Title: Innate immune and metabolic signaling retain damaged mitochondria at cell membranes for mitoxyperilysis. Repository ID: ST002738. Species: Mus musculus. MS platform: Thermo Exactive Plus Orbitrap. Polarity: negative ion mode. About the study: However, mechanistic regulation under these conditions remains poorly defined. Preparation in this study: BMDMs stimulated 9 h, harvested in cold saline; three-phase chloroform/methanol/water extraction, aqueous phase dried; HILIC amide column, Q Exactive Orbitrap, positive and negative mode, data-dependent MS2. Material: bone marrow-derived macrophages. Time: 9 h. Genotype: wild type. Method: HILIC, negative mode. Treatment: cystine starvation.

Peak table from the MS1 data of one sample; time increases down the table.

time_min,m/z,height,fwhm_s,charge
41.92,68.0137,1.6e6,15,1
41.96,83.0249,3.0e6,15,1
41.96,199.1704,1.2e6,10,1
42.00,227.2017,1.6e6,12,1
42.09,255.2328,1.0e7,15,1
42.09,125.8999,1.7e6,12,-
42.13,134.8654,5.8e6,147,-
42.13,283.2641,1.7e6,22,1
42.21,125.8998,1.7e6,42,-
42.33,132.8679,5.2e6,149,-
42.37,136.8628,1.9e6,144,-
42.79,160.8422,3.5e6,70,-
42.79,162.8392,3.3e6,70,-
42.95,125.8998,1.4e6,12,-
43.20,187.8611,1.3e6,80,-
43.37,125.8998,1.4e6,27,-
43.58,125.8998,1.4e6,12,-
